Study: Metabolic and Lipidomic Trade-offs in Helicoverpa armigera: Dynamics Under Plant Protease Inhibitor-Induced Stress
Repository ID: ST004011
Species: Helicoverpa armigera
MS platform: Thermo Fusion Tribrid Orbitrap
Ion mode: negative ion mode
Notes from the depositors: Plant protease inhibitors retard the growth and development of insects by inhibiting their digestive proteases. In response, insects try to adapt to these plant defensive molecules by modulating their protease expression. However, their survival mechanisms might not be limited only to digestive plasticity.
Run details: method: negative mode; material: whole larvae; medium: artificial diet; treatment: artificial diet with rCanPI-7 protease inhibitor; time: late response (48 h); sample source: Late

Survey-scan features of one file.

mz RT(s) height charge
380.9731 39 3.9e4 -
312.0958 39 3.7e4 -
338.1732 39 3.6e4 -
280.1046 39 3.5e4 -
293.1151 39 3.5e4 -
431.1943 39 3.4e4 -
532.2053 39 3.4e4 -
315.0724 39 3.1e4 -
326.1255 39 2.9e4 -
470.1685 39 2.9e4 -
314.1732 39 2.8e4 -
371.1932 39 2.6e4 -
233.0785 39 2.5e4 -
297.1201 39 2.4e4 -
275.1044 39 2.4e4 -
275.0780 39 2.4e4 -
349.1621 39 2.3e4 -
438.2365 39 2.0e4 -
261.0623 39 1.9e4 -
322.1144 39 1.8e4 -
291.0730 39 1.8e4 -
283.0700 39 1.7e4 -
460.1834 41 9.8e4 -
447.1519 41 9.7e4 -
482.1684 41 7.8e4 -
421.1378 41 7.6e4 -
310.1155 41 7.5e4 -
269.1250 41 6.2e4 -
261.1253 41 5.4e4 -
451.1260 41 5.1e4 -
333.0948 41 4.9e4 -
329.2207 41 4.6e4 -
514.1951 41 4.4e4 -
359.1209 41 4.3e4 -
409.1731 41 4.2e4 -
292.1048 41 3.7e4 -
459.1547 41 3.7e4 -
417.1413 41 3.6e4 -
252.1177 41 3.6e4 -
324.1674 41 3.0e4 -
541.2427 41 2.9e4 -
353.1833 41 2.7e4 -
373.1154 41 2.4e4 -
365.1818 41 2.4e4 -
389.1835 41 1.5e4 -
284.1148 42 8.3e4 -
313.1513 42 8.0e4 -
467.1687 42 6.5e4 -
294.1568 42 5.7e4 -
375.1319 42 5.6e4 -
446.1135 42 4.1e4 -
472.1838 42 4.1e4 -
403.1103 42 2.2e4 -
374.2091 42 2.1e4 -
329.1251 42 1.9e4 -
598.2482 44 9.6e4 1
431.1569 44 9.3e4 -
537.2936 44 8.3e4 1
375.1669 44 6.2e4 -
409.2009 44 5.4e4 -
542.1666 44 5.0e4 -
289.1664 44 4.7e4 -
379.1598 44 4.4e4 -
317.1976 44 3.9e4 -
445.1155 44 3.8e4 -
437.2041 44 3.2e4 -
312.0264 44 3.0e4 -
574.3480 44 2.7e4 -
328.1292 44 2.6e4 -
339.1670 44 2.6e4 -
263.1508 44 2.5e4 -
351.1676 44 2.4e4 -
301.1416 44 2.2e4 -
363.1330 44 2.1e4 -
228.0648 44 2.0e4 -
413.2421 44 1.9e4 -
509.1319 44 1.9e4 -
260.1512 44 1.8e4 -
614.3349 44 1.8e4 -
395.9877 44 1.6e4 -
628.3126 44 1.4e4 -
305.1613 44 1.3e4 -
387.1676 44 1.3e4 -
349.1527 44 1.3e4 -
482.2885 44 1.1e4 -
413.1831 46 1.1e5 1
391.1903 46 8.8e4 1
317.0674 46 7.3e4 -
275.1871 46 7.2e4 -
335.1720 46 5.0e4 -
464.2781 46 4.9e4 -
419.1936 46 3.6e4 -
317.1612 46 3.2e4 -
384.2249 46 2.8e4 -
697.3532 46 2.4e4 -
522.2485 46 2.3e4 -
416.2667 46 2.2e4 -
309.1562 46 2.2e4 -
338.0882 46 2.1e4 -
582.2723 46 2.1e4 -
287.1872 46 2.0e4 -
610.3018 46 2.0e4 -
367.1979 46 2.0e4 -
517.2305 46 2.0e4 -
457.2093 46 2.0e4 -
437.2669 46 1.9e4 -
349.1289 46 1.8e4 -
463.2199 46 1.8e4 -
273.1352 46 1.6e4 -
446.2783 46 1.6e4 -
413.2664 46 1.5e4 -
238.0241 46 1.5e4 -
375.1857 46 1.5e4 -
421.2091 46 1.5e4 -
489.2721 46 1.4e4 -
387.0947 46 1.1e4 -
314.1978 46 1.0e4 -
418.2821 48 1.0e5 1
462.2875 48 7.8e4 1
524.2639 48 6.9e4 -
341.1976 48 6.5e4 -
275.9977 48 5.3e4 -
451.1047 48 4.1e4 -
286.1667 48 3.7e4 -
367.1771 48 3.2e4 -
453.1753 48 2.6e4 -
451.2199 48 2.5e4 -
397.2451 48 2.5e4 -
543.2373 48 2.2e4 -
941.5144 48 2.1e4 -
371.2561 48 2.1e4 -
445.2090 48 2.1e4 -
337.1290 48 1.9e4 -
334.1263 48 1.9e4 -
411.1799 48 1.7e4 -
307.1406 48 1.6e4 -
291.1456 48 1.6e4 -
268.1561 48 1.6e4 -
493.3031 48 1.3e4 -
417.2140 48 1.2e4 -
449.2766 50 7.6e4 1
299.1873 50 7.1e4 -
393.0991 50 7.0e4 1
987.5205 50 6.2e4 1
303.2179 50 3.8e4 -
494.2521 50 3.7e4 -
337.1873 50 3.1e4 -
510.2472 50 2.9e4 -
375.1589 50 2.5e4 -
347.0883 50 2.4e4 -
361.2231 50 2.1e4 -
463.2562 50 2.1e4 -
391.1539 50 2.1e4 -
496.2755 50 2.0e4 -
430.2277 50 1.9e4 -
408.2532 50 1.9e4 -
419.2298 50 1.9e4 -
363.2391 50 1.7e4 -
348.1495 50 1.6e4 -
543.2466 50 1.6e4 -
431.2296 50 1.4e4 -
421.2453 50 1.3e4 -
449.2415 50 1.2e4 -
551.3088 50 1.1e4 -
257.1400 50 1.0e4 -
447.1354 51 9.2e4 1
397.2719 51 7.0e4 -
512.3007 51 6.7e4 -
247.1556 51 5.5e4 -
329.2458 51 5.3e4 -
453.2870 51 4.8e4 -
510.2853 51 4.5e4 -
411.1671 51 4.4e4 -
643.3358 51 4.3e4 1
283.1324 51 4.2e4 -
407.2812 51 3.7e4 -
497.2772 51 3.2e4 -
309.1322 51 3.1e4 -
359.2076 51 2.5e4 -
229.1449 51 2.3e4 -
428.2663 51 2.2e4 -
356.2454 51 2.0e4 -
534.2489 51 1.9e4 -
401.2187 51 1.9e4 -
609.2702 51 1.8e4 -
721.4322 51 1.5e4 -
596.2630 51 1.4e4 -
297.1715 51 1.4e4 -
269.1764 51 1.4e4 -
477.2353 51 1.3e4 -
338.1977 51 1.1e4 -
637.3467 51 1.1e4 -
485.2405 51 1.1e4 -
371.2451 51 1.0e4 -
267.0669 53 7.1e4 -
598.3387 53 7.0e4 1
484.3041 53 6.4e4 1
365.2108 53 5.3e4 1
323.1873 53 4.8e4 -
542.3714 53 3.6e4 -
353.2172 53 3.5e4 -
488.2433 53 3.3e4 -
445.2454 53 3.2e4 -
433.2453 53 2.8e4 -
427.1983 53 2.3e4 -
517.2671 53 2.3e4 -
519.2824 53 2.2e4 -
522.2602 53 2.2e4 -
389.2012 53 2.2e4 -
576.2962 53 1.9e4 -
414.2507 53 1.8e4 -
509.2857 53 1.7e4 -
463.1625 53 1.7e4 -
525.2587 53 1.7e4 -
559.3870 53 1.7e4 -
367.2248 53 1.6e4 -
582.2527 53 1.6e4 -
477.2505 53 1.5e4 -
401.2546 53 1.4e4 -
515.2513 53 1.3e4 -
566.3351 55 9.0e4 -
473.2767 55 8.3e4 1
307.1557 55 6.7e4 -
499.2676 55 6.6e4 -
429.2139 55 4.9e4 1
475.2198 55 4.6e4 -
307.2131 55 4.0e4 -
467.2510 55 3.7e4 -
566.3101 55 3.7e4 -
447.2166 55 3.7e4 -
269.1400 55 3.7e4 -
661.4933 55 3.4e4 1
657.4607 55 3.2e4 1
548.2646 55 3.0e4 -
506.2862 55 2.7e4 -
481.1834 55 2.7e4 -
985.5044 55 2.6e4 -
315.2186 55 2.3e4 -
587.4184 55 2.2e4 -
405.1963 55 2.1e4 -
289.1815 55 1.9e4 -
415.2108 55 1.6e4 -
566.2790 55 1.4e4 -
669.4246 55 1.4e4 -
582.3049 55 1.4e4 -
405.2503 55 1.3e4 -
739.4666 55 1.2e4 -
580.2898 55 1.2e4 -
547.2781 55 1.1e4 -
299.1984 55 1.1e4 -
369.2296 55 1.1e4 -
449.2556 57 8.7e4 1
609.3664 57 8.6e4 1
583.3506 57 8.6e4 1
472.2563 57 7.4e4 1
427.2345 57 7.0e4 1
467.1909 57 6.5e4 1
405.2653 57 6.3e4 -
329.2476 57 6.0e4 -
451.2712 57 6.0e4 1
685.4557 57 4.6e4 -
509.1962 57 4.5e4 -
471.2246 57 4.4e4 1
699.4347 57 3.6e4 1
293.0501 57 3.5e4 -
296.1875 57 3.2e4 -
481.1106 57 3.2e4 -
513.3070 57 3.1e4 -
395.2215 57 3.0e4 -
536.2647 57 3.0e4 -
501.2356 57 3.0e4 -
532.2884 57 2.9e4 1
362.1730 57 2.9e4 -
400.2888 57 2.8e4 -
305.1765 57 2.6e4 -
484.2564 57 2.4e4 -
741.4825 57 2.3e4 -
329.2506 57 2.2e4 -
311.1873 57 2.2e4 -
405.1693 57 2.1e4 -
355.2127 57 2.0e4 -
477.2268 57 1.9e4 -
463.2119 57 1.8e4 -
247.0445 57 1.7e4 -
441.2626 57 1.7e4 -
329.2547 57 1.4e4 -
627.3771 57 1.4e4 -
371.2078 57 1.2e4 -
503.2518 57 1.2e4 -
533.2621 57 1.1e4 -
665.4293 59 1.1e5 1
375.1950 59 8.2e4 1
438.2145 59 8.1e4 1
681.4244 59 6.9e4 1
407.2212 59 6.7e4 1
400.2696 59 6.7e4 1
521.2981 59 6.6e4 1
489.2356 59 4.4e4 1
399.1876 59 4.3e4 -
611.2857 59 3.9e4 1
415.2344 59 3.8e4 -
416.1936 59 3.8e4 -
331.1138 59 3.4e4 -
487.2561 59 3.4e4 -
513.1810 59 3.0e4 -
458.2490 59 2.8e4 -
465.2091 59 2.6e4 -
370.2606 59 2.2e4 -
679.4087 59 2.0e4 -
447.1672 59 2.0e4 -
571.2239 59 1.8e4 -
279.1608 59 1.8e4 -
559.2543 59 1.7e4 -
270.1717 59 1.7e4 -
369.2403 59 1.7e4 -
373.2237 59 1.5e4 -
401.9950 59 1.2e4 -
539.3241 60 9.3e4 1
607.3504 60 7.5e4 -
461.2404 60 6.6e4 1
663.4136 60 3.6e4 -
325.1641 60 2.6e4 -
441.2144 60 2.4e4 -
357.2652 60 2.1e4 -
281.1763 60 1.8e4 -
313.2026 60 1.8e4 -
497.0816 60 1.6e4 -
639.4135 60 1.4e4 -
343.2496 60 1.1e4 -
273.2077 60 1.1e4 -
439.2713 60 1.0e4 -
465.2504 62 9.2e4 1
420.2514 62 8.9e4 -
447.2608 62 8.5e4 1
534.2290 62 6.6e4 -
253.1450 62 5.5e4 -
402.2861 62 4.1e4 -
622.3366 62 4.0e4 1
646.2993 62 2.4e4 -
374.2458 62 2.3e4 -
313.1661 62 2.2e4 -
627.2500 62 2.0e4 1
598.3266 62 1.9e4 -
530.2622 62 1.8e4 -
560.2625 62 1.8e4 -
479.2663 62 1.5e4 -
359.1719 62 1.5e4 -
493.2666 62 1.3e4 -
353.2338 62 1.2e4 -
664.3100 62 1.2e4 -
689.3933 62 1.1e4 -
725.4867 64 1.0e5 1
531.2823 64 9.1e4 -
649.3980 64 8.1e4 -
503.2428 64 7.6e4 1
653.4289 64 6.6e4 1
500.2873 64 4.7e4 1
514.3030 64 3.6e4 1
705.4604 64 3.5e4 1
723.4709 64 3.5e4 1
516.2923 64 3.1e4 -
648.3150 64 2.7e4 -
651.4143 64 2.2e4 -
351.1821 64 1.9e4 -
625.3973 64 1.8e4 -
353.2180 64 1.8e4 -
527.3242 64 1.7e4 -
475.0571 64 1.7e4 -
297.2078 64 1.2e4 -
446.2922 64 1.1e4 -
329.0477 66 1.1e5 -
501.2716 66 1.0e5 1
395.2691 66 5.0e4 -
519.2735 66 4.8e4 1
483.2608 66 4.7e4 -
624.4130 66 4.0e4 -
529.3029 66 3.8e4 -
543.3192 66 3.6e4 1
477.3079 66 3.4e4 -
543.2815 66 2.9e4 -
659.2622 66 2.8e4 1
577.2671 66 2.1e4 -
665.3930 66 2.0e4 -
524.2871 66 2.0e4 -
553.2329 66 1.9e4 -
526.3024 66 1.9e4 -
290.0377 66 1.8e4 -
524.2514 66 1.8e4 -
395.2123 66 1.8e4 -
499.2561 66 1.8e4 -
495.2611 66 1.7e4 -
495.2810 66 1.7e4 -
499.3285 66 1.5e4 -
591.2595 66 1.4e4 -
468.8975 66 1.4e4 -
373.9987 66 1.4e4 -
557.3346 66 1.3e4 -
377.1959 66 1.3e4 -
529.2672 66 1.3e4 -
555.3544 66 1.1e4 -
